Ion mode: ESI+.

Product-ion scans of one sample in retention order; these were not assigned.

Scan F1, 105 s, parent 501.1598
137.0569: 11 / 138.0602: 8 / 209.0175: 5 / 261.0177: 7 / 281.1041: 5 / 304.8845: 5 / 330.9757: 6 / 343.1165: 7 / 358.0611: 6 / 501.1588: 100

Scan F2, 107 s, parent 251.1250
74.9739: 5 / 149.0554: 5 / 151.0398: 5 / 155.0001: 5 / 161.0564: 5 / 165.0107: 4 / 210.9831: 6 / 215.0338: 4 / 233.0803: 4 / 251.1258: 100

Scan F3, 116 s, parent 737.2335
185.0816: 27 / 227.0921: 11 / 239.0915: 8 / 259.0623: 13 / 403.0878: 13 / 498.1494: 100 / 498.6531: 49 / 499.1530: 32 / 517.1171: 20 / 533.0927: 8

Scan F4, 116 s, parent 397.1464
184.0816: 7 / 185.0795: 12 / 209.0761: 15 / 227.1164: 8 / 235.0917: 12 / 302.1186: 7 / 319.0098: 7 / 367.0027: 7 / 395.1263: 12 / 397.1476: 100

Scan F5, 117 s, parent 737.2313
185.0831: 26 / 275.0262: 7 / 351.0974: 8 / 498.1479: 100 / 499.1510: 28 / 499.6511: 14 / 517.1285: 12 / 533.0983: 9 / 535.1284: 6 / 737.2222: 7

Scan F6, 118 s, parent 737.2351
154.0615: 9 / 185.0839: 16 / 361.0952: 8 / 397.1491: 9 / 498.1512: 100 / 498.6522: 83 / 499.1614: 13 / 501.1597: 17 / 506.1335: 12 / 517.1328: 25

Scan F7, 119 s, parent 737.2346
185.0806: 25 / 259.0630: 16 / 268.0720: 14 / 340.0935: 11 / 351.1003: 11 / 498.1473: 100 / 498.6516: 48 / 499.1537: 20 / 499.6529: 10 / 517.1172: 17

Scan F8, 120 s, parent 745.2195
153.0527: 26 / 185.0789: 100 / 209.0798: 24 / 317.1260: 29 / 419.0643: 45 / 501.1544: 38 / 506.1280: 66 / 507.1344: 31 / 533.0967: 83 / 534.1008: 24

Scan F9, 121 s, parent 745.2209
185.0797: 100 / 186.0851: 22 / 281.1019: 24 / 295.9974: 24 / 317.1246: 26 / 501.1580: 93 / 506.1398: 61 / 507.1435: 32 / 533.0988: 56 / 743.4597: 24

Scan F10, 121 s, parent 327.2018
89.0592: 100 / 107.0473: 20 / 133.0843: 75 / 134.0928: 10 / 145.0508: 12 / 177.1100: 39 / 241.1405: 12 / 283.1761: 23 / 325.1642: 15 / 327.2043: 78

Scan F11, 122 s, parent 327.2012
89.0588: 100 / 131.0781: 5 / 133.0850: 60 / 177.1127: 49 / 221.1362: 10 / 229.0767: 6 / 239.1473: 7 / 283.1743: 9 / 325.1628: 13 / 327.2036: 80

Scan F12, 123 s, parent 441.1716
178.1267: 7 / 197.0865: 7 / 241.1400: 12 / 248.1124: 7 / 251.1241: 8 / 259.0857: 10 / 281.1487: 7 / 283.1671: 9 / 402.0439: 6 / 441.1736: 100

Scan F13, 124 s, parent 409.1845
145.0193: 5 / 209.0746: 6 / 223.0923: 5 / 241.1120: 4 / 251.1216: 5 / 332.1075: 5 / 361.1551: 5 / 391.2009: 11 / 407.1127: 4 / 409.1846: 100

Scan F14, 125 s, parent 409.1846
123.1118: 4 / 213.0763: 3 / 223.0939: 7 / 241.1465: 4 / 261.0692: 3 / 295.1030: 3 / 326.1558: 3 / 391.1933: 11 / 392.1927: 3 / 409.1840: 100

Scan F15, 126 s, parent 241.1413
85.0254: 8 / 90.9470: 5 / 105.0678: 6 / 117.0878: 5 / 154.0594: 5 / 179.0619: 5 / 215.1205: 6 / 221.0530: 5 / 223.0918: 5 / 241.1427: 100

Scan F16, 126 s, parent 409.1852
98.9752: 2 / 129.0589: 2 / 205.1132: 2 / 209.0775: 3 / 212.0636: 2 / 241.1394: 3 / 391.1917: 23 / 405.0710: 2 / 407.1378: 2 / 409.1851: 100

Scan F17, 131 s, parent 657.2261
151.1103: 4 / 156.0107: 42 / 157.0134: 8 / 207.1353: 3 / 271.0320: 100 / 272.0373: 11 / 341.1590: 4 / 373.1049: 3 / 386.1069: 4 / 541.8138: 4

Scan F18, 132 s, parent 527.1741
220.0734: 4 / 251.1257: 4 / 267.1368: 4 / 271.0303: 12 / 281.1359: 5 / 283.1510: 14 / 311.1597: 5 / 357.0281: 4 / 466.1772: 4 / 527.1746: 100

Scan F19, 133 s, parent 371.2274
89.0588: 74 / 97.0639: 13 / 101.0667: 13 / 133.0862: 88 / 177.1146: 40 / 221.1391: 37 / 226.0149: 11 / 327.2004: 11 / 328.2093: 10 / 371.2230: 100

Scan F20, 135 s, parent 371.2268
89.0586: 64 / 133.0854: 100 / 134.0858: 5 / 177.1105: 64 / 221.1379: 8 / 283.0856: 5 / 283.1707: 7 / 327.1960: 7 / 369.1914: 5 / 371.2294: 98

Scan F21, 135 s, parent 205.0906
83.0493: 7 / 145.0104: 7 / 146.0838: 5 / 149.0905: 10 / 163.0251: 9 / 163.0554: 8 / 176.0591: 7 / 183.0789: 11 / 199.1658: 6 / 205.0898: 100

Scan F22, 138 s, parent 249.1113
111.0472: 40 / 161.0581: 40 / 161.0962: 41 / 173.0962: 60 / 187.0728: 49 / 213.1790: 38 / 231.1044: 37 / 231.1279: 38 / 238.1023: 38 / 249.1128: 100

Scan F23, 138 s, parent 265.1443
111.0436: 13 / 161.1012: 11 / 172.0863: 13 / 178.0770: 10 / 186.1032: 9 / 193.0843: 12 / 194.0959: 11 / 247.1311: 15 / 249.1183: 18 / 265.1442: 100

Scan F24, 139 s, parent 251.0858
175.1399: 100 / 176.9648: 73 / 200.1115: 70 / 203.0482: 93 / 204.0756: 98 / 207.1414: 82 / 215.1573: 73 / 227.0707: 68 / 233.0766: 75 / 245.0507: 68

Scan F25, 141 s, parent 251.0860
98.9740: 83 / 125.0586: 49 / 185.0256: 48 / 193.0626: 78 / 201.0032: 48 / 205.0631: 54 / 207.1435: 59 / 234.9855: 54 / 237.0269: 49 / 251.0837: 100

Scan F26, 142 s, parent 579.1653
135.0463: 15 / 147.1138: 12 / 181.0500: 19 / 265.1408: 37 / 283.1216: 13 / 283.1584: 27 / 321.1091: 14 / 323.1437: 28 / 366.1256: 13 / 579.1676: 100

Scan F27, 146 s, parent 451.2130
151.0768: 6 / 225.1108: 6 / 239.0937: 5 / 265.1471: 5 / 267.1553: 8 / 279.1219: 6 / 309.0868: 6 / 361.1310: 8 / 393.2102: 7 / 451.2144: 100

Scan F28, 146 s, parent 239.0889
93.0681: 13 / 95.0464: 26 / 107.0694: 12 / 125.1085: 11 / 132.0436: 11 / 142.0550: 15 / 203.1015: 11 / 205.0907: 17 / 207.1084: 13 / 239.0901: 100

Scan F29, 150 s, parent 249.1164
145.0156: 8 / 161.0652: 8 / 163.0289: 8 / 174.0751: 9 / 183.0827: 6 / 205.0885: 8 / 227.1047: 17 / 230.1538: 5 / 233.0717: 7 / 249.1176: 100

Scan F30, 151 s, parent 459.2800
89.0583: 81 / 133.0847: 100 / 134.0889: 9 / 177.1126: 50 / 221.1399: 16 / 265.1636: 8 / 309.1963: 10 / 371.2245: 7 / 415.2557: 9 / 459.2809: 97

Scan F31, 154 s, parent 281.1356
117.0686: 13 / 121.0250: 21 / 135.0798: 13 / 211.0788: 19 / 212.0861: 16 / 251.1281: 27 / 263.1252: 22 / 265.1432: 24 / 279.1476: 24 / 281.1331: 100

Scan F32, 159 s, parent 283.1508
121.0283: 18 / 122.0308: 9 / 123.0416: 70 / 149.0939: 9 / 156.0141: 11 / 167.1115: 16 / 225.1107: 41 / 265.1414: 26 / 281.1325: 11 / 283.1532: 100

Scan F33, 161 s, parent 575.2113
87.0425: 5 / 167.0706: 12 / 181.0478: 4 / 251.1249: 6 / 287.0544: 5 / 386.0365: 4 / 417.1546: 4 / 572.0286: 5 / 572.1989: 5 / 575.2111: 100

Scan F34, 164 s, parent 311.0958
123.0858: 19 / 151.0397: 56 / 165.1267: 17 / 181.0496: 25 / 207.0991: 16 / 219.0154: 20 / 291.1969: 22 / 296.0951: 19 / 309.1696: 100 / 311.0917: 30

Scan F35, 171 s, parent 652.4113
89.0585: 17 / 133.0863: 20 / 177.1118: 14 / 181.0492: 3 / 265.1890: 3 / 309.1697: 4 / 393.1889: 5 / 635.3872: 40 / 636.3898: 10 / 652.4127: 100

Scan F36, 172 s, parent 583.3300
181.0490: 6 / 184.0756: 1 / 199.0592: 1 / 265.1506: 1 / 272.1071: 1 / 281.1366: 1 / 323.1445: 1 / 581.2874: 2 / 581.3309: 2 / 583.3315: 100

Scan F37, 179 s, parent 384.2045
89.0594: 7 / 133.0826: 2 / 166.0897: 5 / 177.1103: 2 / 211.0939: 2 / 373.7128: 3 / 381.6932: 6 / 382.1978: 8 / 382.2317: 2 / 384.2029: 100

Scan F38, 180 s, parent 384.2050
89.0577: 7 / 133.0825: 8 / 144.0769: 8 / 188.1043: 10 / 243.1226: 7 / 329.1846: 6 / 339.1270: 8 / 365.1896: 7 / 382.1927: 11 / 384.2021: 100

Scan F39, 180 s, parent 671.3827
127.0379: 1 / 181.0489: 3 / 207.0686: 1 / 225.0546: 1 / 367.2037: 1 / 415.0940: 1 / 499.1083: 1 / 668.4249: 2 / 669.2976: 1 / 671.3844: 100

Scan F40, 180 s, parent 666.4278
133.0823: 18 / 181.0472: 12 / 277.1155: 10 / 301.0724: 13 / 307.0989: 10 / 389.1929: 11 / 512.7067: 10 / 649.4045: 30 / 650.4078: 12 / 666.4291: 100

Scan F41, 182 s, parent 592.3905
89.0594: 23 / 131.0671: 11 / 133.0838: 24 / 181.0506: 21 / 283.1486: 13 / 323.2096: 12 / 349.1526: 12 / 401.1750: 13 / 575.3639: 22 / 592.3914: 100

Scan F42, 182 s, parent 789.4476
133.0877: 1 / 272.0359: 1 / 407.2050: 1 / 449.2359: 1 / 451.2212: 1 / 462.6928: 1 / 515.0975: 1 / 785.4971: 3 / 786.5035: 2 / 789.4468: 100

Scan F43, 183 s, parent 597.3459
167.0579: 2 / 183.0610: 2 / 193.0859: 2 / 213.1128: 2 / 305.0979: 2 / 397.2097: 3 / 595.2330: 2 / 595.2745: 4 / 595.3346: 5 / 597.3471: 100

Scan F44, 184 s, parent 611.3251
201.1355: 4 / 297.1525: 7 / 322.1490: 5 / 323.1430: 6 / 350.1293: 4 / 472.2337: 4 / 553.3199: 8 / 608.3293: 6 / 609.3076: 7 / 611.3268: 100

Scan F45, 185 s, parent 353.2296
133.0877: 5 / 153.0670: 3 / 173.1015: 2 / 283.1190: 3 / 333.2156: 2 / 335.1846: 3 / 335.2170: 6 / 351.1808: 18 / 351.2143: 16 / 353.2290: 100

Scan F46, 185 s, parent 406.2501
80.0541: 16 / 89.0583: 100 / 102.0676: 29 / 124.0810: 14 / 133.0848: 98 / 146.0923: 13 / 155.0992: 53 / 177.1123: 57 / 199.1235: 17 / 221.1456: 10

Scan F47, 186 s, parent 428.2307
89.0577: 8 / 144.0774: 10 / 166.0900: 6 / 188.1037: 4 / 417.2433: 7 / 417.7395: 4 / 425.2272: 7 / 425.7249: 30 / 426.2218: 7 / 428.2298: 100

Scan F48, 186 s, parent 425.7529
89.0584: 100 / 133.0877: 89 / 144.0786: 50 / 166.0856: 51 / 188.1032: 53 / 210.1163: 38 / 417.7380: 34 / 423.2028: 59 / 423.2370: 42 / 424.2454: 36

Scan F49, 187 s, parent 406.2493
87.0422: 10 / 89.0581: 49 / 102.0691: 12 / 133.0857: 100 / 155.0990: 24 / 168.1067: 11 / 177.1123: 30 / 221.0910: 13 / 221.1404: 15 / 325.1728: 12

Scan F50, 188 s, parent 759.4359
89.0564: 3 / 285.0969: 2 / 337.1918: 7 / 345.0741: 2 / 399.1497: 2 / 422.1468: 3 / 669.3104: 2 / 756.4843: 4 / 757.4223: 5 / 759.4351: 100

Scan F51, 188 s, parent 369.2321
80.0530: 12 / 89.0581: 25 / 124.0806: 10 / 133.0863: 43 / 177.1150: 15 / 181.0466: 11 / 199.1271: 14 / 335.1876: 13 / 349.1990: 21 / 367.2074: 100

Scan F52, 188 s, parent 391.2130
125.1003: 9 / 188.0988: 7 / 209.1240: 10 / 219.0838: 6 / 253.1180: 6 / 299.1728: 6 / 313.1635: 6 / 388.7044: 12 / 389.1833: 12 / 391.2107: 100

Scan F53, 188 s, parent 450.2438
89.0615: 6 / 133.0851: 8 / 210.1151: 7 / 232.1289: 5 / 254.1435: 6 / 439.7561: 5 / 447.2382: 17 / 447.7372: 22 / 448.2330: 8 / 450.2441: 100

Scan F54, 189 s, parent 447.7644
89.0583: 57 / 133.0836: 46 / 144.0742: 30 / 166.0882: 45 / 177.1124: 47 / 188.1030: 39 / 210.1141: 60 / 232.1303: 34 / 439.2531: 100 / 439.7568: 37

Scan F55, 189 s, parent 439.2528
89.0585: 100 / 133.0844: 94 / 144.0778: 23 / 166.0896: 51 / 177.1115: 40 / 188.1046: 44 / 199.1247: 23 / 210.1186: 26 / 437.2537: 36 / 439.2465: 20

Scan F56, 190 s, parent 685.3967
151.0361: 1 / 181.0567: 1 / 327.0547: 1 / 407.2045: 2 / 425.1733: 1 / 451.1664: 1 / 661.3099: 1 / 683.3329: 2 / 683.3652: 2 / 685.3990: 100

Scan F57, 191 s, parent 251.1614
123.0812: 7 / 136.0760: 8 / 144.0522: 7 / 150.0880: 8 / 173.1298: 7 / 215.1479: 8 / 230.0471: 14 / 232.1127: 8 / 234.1447: 10 / 251.1629: 100

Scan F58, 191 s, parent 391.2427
89.0585: 100 / 102.0680: 26 / 124.0835: 18 / 133.0861: 70 / 137.0594: 21 / 141.0517: 18 / 177.1126: 24 / 199.1274: 33 / 279.0584: 18 / 389.1840: 20

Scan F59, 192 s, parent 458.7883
89.0583: 58 / 133.0855: 93 / 144.0792: 15 / 166.0893: 23 / 177.1099: 100 / 188.1019: 20 / 210.1127: 15 / 232.1336: 27 / 450.2761: 18 / 450.7790: 13

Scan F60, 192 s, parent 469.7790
89.0577: 28 / 133.0821: 27 / 144.0776: 21 / 166.0879: 31 / 188.1058: 36 / 210.1176: 41 / 232.1340: 19 / 461.2664: 22 / 461.7741: 25 / 467.2646: 100

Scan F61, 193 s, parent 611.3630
151.0417: 3 / 184.0705: 3 / 347.9899: 2 / 351.1453: 3 / 358.0899: 3 / 504.8665: 2 / 573.1982: 2 / 609.2223: 4 / 609.3033: 4 / 611.3607: 100

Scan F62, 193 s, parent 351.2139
133.0850: 7 / 138.0755: 5 / 235.0889: 9 / 293.1753: 5 / 311.0598: 5 / 333.1992: 9 / 335.1570: 6 / 349.1668: 6 / 349.1974: 16 / 351.2149: 100

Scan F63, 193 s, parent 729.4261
254.0243: 2 / 382.0720: 1 / 389.2177: 1 / 427.1650: 1 / 476.2240: 1 / 725.4840: 2 / 726.4794: 3 / 727.2631: 2 / 727.4144: 2 / 729.4252: 100

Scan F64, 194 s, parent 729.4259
205.0683: 1 / 301.0727: 1 / 321.1562: 1 / 323.0794: 2 / 401.0884: 1 / 439.1920: 2 / 519.6648: 2 / 577.7038: 1 / 727.4025: 5 / 729.4229: 100

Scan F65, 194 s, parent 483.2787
89.0580: 83 / 133.0850: 100 / 144.0767: 49 / 166.0891: 46 / 177.1140: 43 / 188.1040: 38 / 210.1159: 21 / 221.1371: 27 / 481.2342: 18 / 483.2783: 18

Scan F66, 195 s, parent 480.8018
89.0587: 89 / 133.0849: 100 / 144.0767: 30 / 166.0883: 72 / 177.1111: 31 / 188.1035: 45 / 199.1240: 24 / 210.1154: 38 / 221.1381: 40 / 479.2681: 28

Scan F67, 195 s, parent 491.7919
89.0597: 87 / 133.0869: 100 / 144.0715: 32 / 166.0914: 78 / 188.1056: 26 / 210.1150: 49 / 232.1267: 27 / 298.1693: 32 / 483.2755: 26 / 483.7838: 25

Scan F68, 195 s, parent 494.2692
89.0608: 11 / 133.0845: 10 / 144.0750: 7 / 166.0904: 6 / 221.1337: 6 / 232.1273: 9 / 491.2656: 17 / 491.7581: 12 / 492.2602: 13 / 494.2722: 100

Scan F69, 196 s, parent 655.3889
184.0698: 4 / 283.0785: 2 / 307.1582: 2 / 486.1656: 2 / 634.1743: 2 / 652.3491: 4 / 653.2182: 3 / 653.3166: 3 / 653.3762: 3 / 655.3865: 100

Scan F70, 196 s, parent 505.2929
89.0583: 100 / 133.0848: 93 / 144.0774: 27 / 166.0900: 49 / 177.1103: 51 / 188.1033: 47 / 199.1255: 32 / 210.1150: 46 / 232.1300: 29 / 265.1667: 43

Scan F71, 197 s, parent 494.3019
80.0536: 9 / 89.0588: 62 / 102.0677: 17 / 124.0807: 21 / 133.0847: 100 / 155.0977: 35 / 177.1125: 82 / 199.1239: 26 / 221.1362: 24 / 243.1509: 15

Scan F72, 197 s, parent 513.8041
89.0567: 81 / 127.0415: 29 / 133.0845: 72 / 166.0876: 38 / 177.1086: 33 / 188.1033: 100 / 232.1261: 27 / 276.1563: 37 / 505.2873: 71 / 505.7931: 61

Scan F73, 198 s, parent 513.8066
89.0606: 61 / 124.0787: 33 / 133.0841: 100 / 155.0971: 35 / 177.1116: 43 / 210.1166: 32 / 276.1621: 36 / 505.2975: 51 / 511.2649: 35 / 511.3152: 33

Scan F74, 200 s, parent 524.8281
89.0583: 100 / 133.0854: 72 / 144.0788: 49 / 166.0868: 37 / 177.1089: 55 / 188.1038: 81 / 199.1248: 28 / 210.1135: 34 / 221.1323: 35 / 523.2798: 41

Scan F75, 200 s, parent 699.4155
181.0504: 11 / 219.1013: 2 / 347.1753: 2 / 477.2253: 2 / 696.3396: 2 / 696.4560: 3 / 697.1891: 2 / 697.2474: 8 / 697.4018: 4 / 699.4133: 100

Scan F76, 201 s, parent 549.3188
89.0589: 100 / 133.0840: 77 / 144.0779: 41 / 166.0908: 19 / 177.1117: 53 / 181.0488: 16 / 188.1036: 32 / 199.1266: 18 / 210.1168: 32 / 221.1390: 17

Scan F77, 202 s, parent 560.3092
133.0873: 7 / 144.0746: 6 / 177.1124: 6 / 188.1038: 9 / 221.1489: 4 / 549.3161: 6 / 557.2990: 12 / 557.8301: 14 / 558.3257: 9 / 560.3097: 100

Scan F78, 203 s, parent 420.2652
89.0584: 100 / 102.0681: 25 / 124.0790: 18 / 133.0835: 52 / 146.0901: 20 / 155.1003: 27 / 168.1122: 19 / 177.1118: 58 / 238.0102: 19 / 253.0959: 17

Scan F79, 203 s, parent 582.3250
89.0588: 6 / 133.0847: 5 / 184.0728: 13 / 571.3269: 4 / 571.8326: 4 / 579.3167: 17 / 579.8228: 8 / 580.3114: 5 / 580.3485: 9 / 582.3218: 100

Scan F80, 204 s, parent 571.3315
89.0594: 29 / 133.0850: 36 / 166.0895: 27 / 177.1134: 19 / 184.0730: 100 / 188.1036: 34 / 210.1147: 15 / 232.1293: 15 / 254.1428: 12 / 568.2930: 13

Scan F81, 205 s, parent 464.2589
89.0550: 8 / 123.0783: 6 / 133.0863: 9 / 144.0723: 6 / 166.0892: 14 / 177.1110: 7 / 195.1104: 7 / 461.2491: 10 / 461.7545: 15 / 464.2576: 100

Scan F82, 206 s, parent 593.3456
89.0589: 97 / 133.0844: 100 / 166.0914: 47 / 177.1126: 64 / 188.1050: 29 / 199.1276: 26 / 210.1147: 32 / 232.1291: 37 / 254.1434: 25 / 593.3440: 35

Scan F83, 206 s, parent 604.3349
89.0579: 6 / 166.0923: 5 / 177.1127: 6 / 232.1279: 7 / 593.3417: 10 / 593.8416: 7 / 601.3297: 11 / 601.8516: 17 / 602.3599: 9 / 604.3353: 100

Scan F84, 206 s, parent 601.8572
89.0568: 30 / 133.0839: 40 / 139.0359: 17 / 144.0742: 25 / 177.1162: 24 / 188.1066: 15 / 353.1377: 15 / 593.3452: 34 / 593.8485: 31 / 601.8503: 100

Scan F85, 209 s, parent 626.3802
89.0597: 16 / 133.0839: 18 / 177.1123: 12 / 221.1381: 9 / 265.1658: 6 / 541.0089: 7 / 622.0261: 5 / 623.0309: 100 / 623.8563: 5 / 624.0324: 25

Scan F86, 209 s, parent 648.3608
89.0559: 7 / 133.0833: 11 / 177.1137: 6 / 320.1808: 5 / 637.3649: 5 / 637.8687: 8 / 645.3539: 16 / 645.8849: 23 / 646.3830: 29 / 648.3604: 100

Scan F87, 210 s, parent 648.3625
89.0606: 17 / 177.1122: 9 / 221.1353: 9 / 243.1564: 9 / 269.0709: 7 / 276.1528: 8 / 645.3523: 16 / 645.8803: 28 / 646.3757: 25 / 648.3617: 100

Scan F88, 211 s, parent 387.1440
247.0799: 27 / 249.0863: 34 / 293.0791: 33 / 319.0936: 36 / 337.1083: 82 / 338.1115: 37 / 351.1209: 28 / 357.1380: 27 / 369.1335: 100 / 387.1483: 53

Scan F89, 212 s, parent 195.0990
89.0602: 7 / 119.0493: 8 / 135.0486: 11 / 170.9800: 12 / 171.9560: 8 / 175.0808: 7 / 179.1023: 7 / 181.0796: 12 / 182.0731: 8 / 195.0991: 100

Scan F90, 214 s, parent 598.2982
124.0826: 5 / 124.9979: 9 / 177.1075: 4 / 184.0732: 100 / 185.0775: 6 / 335.1487: 3 / 595.3073: 4 / 595.3704: 25 / 596.3350: 4 / 598.2977: 62

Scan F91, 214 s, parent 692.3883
89.0582: 7 / 133.0835: 12 / 221.1417: 14 / 303.1655: 10 / 349.1972: 21 / 681.8888: 8 / 689.3798: 11 / 689.9068: 27 / 690.4123: 21 / 692.3884: 100

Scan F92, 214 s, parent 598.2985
133.0867: 7 / 184.0718: 100 / 185.0740: 6 / 285.1609: 5 / 595.2992: 5 / 595.3617: 21 / 596.2804: 7 / 596.3225: 7 / 596.3701: 13 / 598.3001: 100

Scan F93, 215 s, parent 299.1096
85.0598: 9 / 149.0980: 10 / 151.0759: 9 / 166.0861: 9 / 169.0213: 9 / 173.1217: 9 / 182.0573: 10 / 201.1460: 12 / 260.1095: 10 / 299.1133: 100

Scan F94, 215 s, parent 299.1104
105.0695: 14 / 113.1083: 9 / 131.0793: 9 / 175.1104: 14 / 233.0906: 12 / 271.0754: 11 / 271.1607: 12 / 280.1414: 15 / 297.1487: 18 / 299.1124: 100

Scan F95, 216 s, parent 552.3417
89.0581: 56 / 133.0868: 100 / 155.1004: 88 / 177.1118: 98 / 199.1259: 29 / 329.1154: 24 / 506.8526: 28 / 549.3074: 68 / 550.2611: 29 / 550.3090: 34

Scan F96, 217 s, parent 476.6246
80.0537: 32 / 87.0427: 18 / 89.0583: 86 / 102.0668: 61 / 124.0802: 40 / 133.0858: 100 / 146.0940: 27 / 155.0988: 37 / 177.1108: 59 / 199.1285: 19

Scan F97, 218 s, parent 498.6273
89.0585: 100 / 102.0673: 43 / 124.0800: 16 / 133.0830: 57 / 155.0985: 18 / 166.0875: 36 / 177.1137: 42 / 221.1386: 15 / 232.1265: 23 / 496.9268: 18

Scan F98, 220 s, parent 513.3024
89.0580: 100 / 102.0675: 35 / 133.0849: 76 / 144.0789: 29 / 166.0923: 19 / 177.1142: 53 / 199.1237: 56 / 217.0982: 19 / 510.2667: 22 / 511.2731: 30

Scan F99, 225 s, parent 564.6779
80.0545: 12 / 89.0592: 100 / 102.0668: 26 / 133.0861: 78 / 155.0997: 37 / 177.1138: 84 / 199.1226: 16 / 221.1331: 26 / 243.1477: 23 / 251.1684: 13

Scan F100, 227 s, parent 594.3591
89.0583: 72 / 133.0847: 100 / 155.1005: 41 / 177.1121: 43 / 190.1251: 22 / 191.0667: 21 / 221.1358: 50 / 243.1525: 34 / 591.3072: 60 / 592.3177: 32
